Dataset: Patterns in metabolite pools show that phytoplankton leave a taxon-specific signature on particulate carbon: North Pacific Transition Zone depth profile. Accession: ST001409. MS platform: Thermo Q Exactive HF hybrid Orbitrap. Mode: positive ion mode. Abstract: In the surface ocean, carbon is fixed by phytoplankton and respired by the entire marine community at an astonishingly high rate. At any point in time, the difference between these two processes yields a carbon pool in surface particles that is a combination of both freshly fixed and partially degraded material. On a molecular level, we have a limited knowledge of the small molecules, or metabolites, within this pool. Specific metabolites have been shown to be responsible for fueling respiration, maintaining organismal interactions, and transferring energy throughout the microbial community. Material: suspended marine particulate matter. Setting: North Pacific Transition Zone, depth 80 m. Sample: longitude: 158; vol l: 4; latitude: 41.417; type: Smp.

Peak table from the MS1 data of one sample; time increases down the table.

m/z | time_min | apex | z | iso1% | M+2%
174.022 | 5.62 | 1.1e5 | - | - | -
147.977 | 5.62 | 7.3e4 | - | - | -
535.798 | 5.62 | 6.6e4 | - | - | -
122.547 | 5.62 | 5.4e4 | - | - | -
101.108 | 5.62 | 4.9e4 | - | - | -
299.160 | 5.62 | 4.3e4 | - | - | -
173.129 | 5.62 | 4.1e4 | - | - | -
399.394 | 5.62 | 3.8e4 | - | - | -
283.819 | 5.63 | 2.5e5 | - | - | -
502.711 | 5.63 | 2.5e5 | - | - | -
105.954 | 5.63 | 1.8e5 | - | - | -
281.821 | 5.63 | 1.8e5 | - | - | -
277.890 | 5.63 | 1.5e5 | - | - | -
533.800 | 5.63 | 1.4e5 | - | - | -
500.712 | 5.63 | 1.1e5 | - | - | -
277.935 | 5.63 | 1.1e5 | - | - | -
124.041 | 5.63 | 9.4e4 | - | - | -
223.895 | 5.63 | 7.4e4 | - | - | -
312.828 | 5.63 | 7.3e4 | - | - | -
250.941 | 5.63 | 6.6e4 | - | - | -
593.641 | 5.63 | 5.7e4 | - | - | -
227.505 | 5.63 | 5.7e4 | - | - | -
252.939 | 5.63 | 5.5e4 | - | - | -
326.925 | 5.63 | 5.4e4 | - | - | -
196.144 | 5.63 | 4.5e4 | - | - | -
421.233 | 5.63 | 4.4e4 | - | - | -
341.918 | 5.63 | 4.2e4 | - | - | -
374.750 | 5.63 | 3.7e4 | - | - | -
456.885 | 5.65 | 2.3e5 | - | - | -
504.709 | 5.65 | 2.1e5 | - | - | -
196.884 | 5.65 | 1.2e5 | - | - | -
531.802 | 5.65 | 1.2e5 | - | - | -
373.962 | 5.65 | 1.1e5 | - | - | -
398.994 | 5.65 | 6.8e4 | - | - | -
152.948 | 5.65 | 6.6e4 | - | - | -
372.752 | 5.65 | 5.1e4 | - | - | -
443.872 | 5.65 | 4.9e4 | - | - | -
126.086 | 5.65 | 4.5e4 | - | - | -
591.643 | 5.65 | 4.5e4 | - | - | -
367.952 | 5.65 | 4.5e4 | - | - | -
445.870 | 5.65 | 4.2e4 | - | - | -
154.947 | 5.65 | 3.6e4 | - | - | -
108.056 | 5.65 | 3.2e4 | - | - | -
130.967 | 5.66 | 2.2e5 | - | - | -
310.830 | 5.66 | 1.8e5 | - | - | -
458.883 | 5.66 | 1.8e5 | - | - | -
285.817 | 5.66 | 1.1e5 | - | - | -
506.708 | 5.66 | 9.3e4 | - | - | -
545.817 | 5.66 | 8.9e4 | - | - | -
317.041 | 5.66 | 8.8e4 | - | - | -
244.119 | 5.66 | 4.8e4 | - | - | -
241.003 | 5.66 | 4.2e4 | - | - | -
256.263 | 5.66 | 4.1e4 | - | - | -
406.222 | 5.66 | 4.0e4 | - | - | -
115.087 | 5.66 | 3.8e4 | - | - | -
336.147 | 5.66 | 3.4e4 | - | - | -
195.081 | 5.68 | 2.4e5 | - | - | -
145.979 | 5.68 | 1.8e5 | - | - | -
234.912 | 5.68 | 1.7e5 | - | - | -
446.865 | 5.68 | 1.5e5 | - | - | -
255.939 | 5.68 | 1.0e5 | - | - | -
132.965 | 5.68 | 9.3e4 | - | - | -
275.937 | 5.68 | 9.0e4 | - | - | -
339.920 | 5.68 | 8.4e4 | - | - | -
193.144 | 5.68 | 5.6e4 | - | - | -
314.908 | 5.68 | 4.8e4 | - | - | -
238.908 | 5.68 | 4.5e4 | - | - | -
244.190 | 5.68 | 3.7e4 | - | - | -
115.095 | 5.68 | 3.6e4 | - | - | -
93.045 | 5.68 | 3.6e4 | - | - | -
244.133 | 5.68 | 3.4e4 | - | - | -
174.137 | 5.69 | 2.5e5 | - | - | -
414.989 | 5.69 | 1.9e5 | - | - | -
308.832 | 5.69 | 1.3e5 | - | - | -
312.909 | 5.69 | 1.1e5 | - | - | -
414.782 | 5.69 | 1.1e5 | - | - | -
547.816 | 5.69 | 1.1e5 | - | - | -
253.941 | 5.69 | 1.0e5 | - | - | -
416.987 | 5.69 | 9.2e4 | - | - | -
549.813 | 5.69 | 6.2e4 | - | - | -
274.274 | 5.69 | 5.8e4 | - | - | -
399.763 | 5.69 | 5.5e4 | - | - | -
460.880 | 5.69 | 5.3e4 | - | - | -
107.049 | 5.69 | 4.9e4 | - | - | -
149.071 | 5.69 | 4.9e4 | - | - | -
375.960 | 5.69 | 4.8e4 | - | - | -
168.088 | 5.69 | 4.7e4 | - | - | -
177.071 | 5.69 | 4.2e4 | - | - | -
117.102 | 5.69 | 3.6e4 | - | - | -
370.820 | 5.71 | 4.8e4 | - | - | -
226.107 | 5.71 | 4.1e4 | - | - | -
117.147 | 5.72 | 1.6e5 | - | - | -
243.207 | 5.72 | 7.6e4 | - | - | -
394.189 | 5.72 | 5.0e4 | - | - | -
331.202 | 5.72 | 4.8e4 | - | - | -
279.159 | 5.72 | 4.5e4 | - | - | -
382.200 | 5.72 | 4.3e4 | - | - | -
136.022 | 5.72 | 4.2e4 | - | - | -
190.050 | 5.72 | 4.1e4 | - | - | -
126.055 | 5.72 | 3.8e4 | - | - | -
161.096 | 5.72 | 3.5e4 | - | - | -
242.284 | 5.72 | 3.1e4 | - | - | -
158.118 | 5.74 | 1.1e5 | - | - | -
153.139 | 5.74 | 4.7e4 | - | - | -
336.326 | 5.74 | 4.6e4 | - | - | -
176.118 | 5.74 | 4.4e4 | - | - | -
411.989 | 5.74 | 4.3e4 | - | - | -
170.129 | 5.74 | 3.9e4 | - | - | -
220.119 | 5.74 | 3.4e4 | - | - | -
356.938 | 5.75 | 7.5e4 | - | - | -
82.066 | 5.75 | 4.0e4 | - | - | -
209.128 | 5.75 | 3.8e4 | - | - | -
187.097 | 5.75 | 3.5e4 | - | - | -
64.065 | 5.75 | 3.2e4 | - | - | -
165.102 | 5.77 | 1.1e5 | - | - | -
277.199 | 5.77 | 5.7e4 | - | - | -
100.051 | 5.77 | 3.4e4 | - | - | -
138.066 | 5.79 | 1.3e5 | - | - | -
214.127 | 5.79 | 3.4e4 | - | - | -
201.113 | 5.79 | 3.1e4 | - | - | -
133.076 | 5.79 | 3.1e4 | - | - | -
422.184 | 5.80 | 4.0e4 | - | - | -
60.082 | 5.80 | 3.7e4 | - | - | -
152.118 | 5.82 | 4.5e4 | - | - | -
225.123 | 5.82 | 3.8e4 | - | - | -
95.086 | 5.82 | 3.3e4 | - | - | -
124.041 | 5.85 | 1.0e5 | - | - | -
192.138 | 5.85 | 3.8e4 | - | - | -
241.003 | 5.85 | 3.6e4 | - | - | -
242.158 | 5.85 | 3.3e4 | - | - | -
294.097 | 5.85 | 3.2e4 | - | - | -
121.072 | 5.86 | 5.2e4 | - | - | -
218.139 | 5.86 | 4.6e4 | - | - | -
114.128 | 5.88 | 5.7e4 | - | - | -
164.093 | 5.88 | 3.6e4 | - | - | -
432.238 | 5.89 | 3.8e4 | - | - | -
167.101 | 5.89 | 3.7e4 | - | - | -
230.140 | 5.91 | 1.3e5 | - | - | -
151.087 | 5.92 | 1.3e5 | - | - | -
200.128 | 5.92 | 4.1e4 | - | - | -
149.060 | 5.92 | 3.6e4 | - | - | -
244.191 | 5.92 | 3.4e4 | - | - | -
574.240 | 5.94 | 7.3e4 | - | - | -
366.210 | 5.94 | 4.2e4 | - | - | -
406.222 | 5.94 | 3.6e4 | - | - | -
277.088 | 5.94 | 3.2e4 | - | - | -
240.123 | 5.95 | 3.7e4 | - | - | -
240.171 | 5.95 | 3.5e4 | - | - | -
276.093 | 5.95 | 3.3e4 | - | - | -
120.066 | 5.98 | 3.7e4 | - | - | -
156.138 | 5.98 | 3.6e4 | - | - | -
184.108 | 5.98 | 3.4e4 | - | - | -
117.103 | 5.98 | 3.3e4 | - | - | -
71.061 | 6.01 | 3.7e4 | - | - | -
785.327 | 6.03 | 4.7e4 | - | - | -
166.109 | 6.03 | 3.7e4 | - | - | -
262.144 | 6.03 | 3.3e4 | - | - | -
238.119 | 6.04 | 3.4e4 | - | - | -
168.088 | 6.06 | 3.3e4 | - | - | -
174.113 | 6.07 | 4.1e4 | - | - | -
154.086 | 6.07 | 3.8e4 | - | - | -
186.113 | 6.07 | 3.5e4 | - | - | -
247.166 | 6.09 | 1.5e5 | - | - | -
266.223 | 6.09 | 8.3e4 | - | - | -
316.285 | 6.09 | 4.7e4 | - | - | -
176.118 | 6.09 | 4.3e4 | - | - | -
283.165 | 6.09 | 4.1e4 | - | - | -
165.139 | 6.09 | 3.3e4 | - | - | -
154.061 | 6.09 | 3.2e4 | - | - | -
243.593 | 6.11 | 4.2e4 | - | - | -
174.103 | 6.11 | 3.9e4 | - | - | -
242.284 | 6.11 | 3.9e4 | - | - | -
150.091 | 6.11 | 3.6e4 | - | - | -
149.107 | 6.11 | 3.6e4 | - | - | -
284.295 | 6.11 | 3.4e4 | - | - | -
179.118 | 6.12 | 5.4e4 | - | - | -
155.118 | 6.12 | 4.7e4 | - | - | -
244.133 | 6.12 | 3.7e4 | - | - | -
658.250 | 6.12 | 3.6e4 | - | - | -
353.353 | 6.14 | 3.3e4 | - | - | -
278.211 | 6.17 | 8.1e4 | - | - | -
242.158 | 6.17 | 4.8e4 | - | - | -
318.170 | 6.17 | 3.2e4 | - | - | -
142.086 | 6.18 | 1.2e5 | - | - | -
244.263 | 6.18 | 4.4e4 | - | - | -
149.060 | 6.18 | 3.8e4 | - | - | -
191.129 | 6.18 | 3.2e4 | - | - | -
192.123 | 6.20 | 9.3e4 | - | - | -
197.128 | 6.20 | 6.1e4 | - | - | -
166.117 | 6.20 | 3.4e4 | - | - | -
153.091 | 6.20 | 3.2e4 | - | - | -
175.087 | 6.21 | 6.0e4 | - | - | -
226.108 | 6.21 | 3.6e4 | - | - | -
278.248 | 6.21 | 3.1e4 | - | - | -
122.060 | 6.23 | 3.7e4 | - | - | -
187.999 | 6.23 | 3.5e4 | - | - | -
168.102 | 6.23 | 3.2e4 | - | - | -
167.101 | 6.23 | 3.2e4 | - | - | -
540.213 | 6.24 | 3.8e4 | - | - | -
106.053 | 6.24 | 3.7e4 | - | - | -
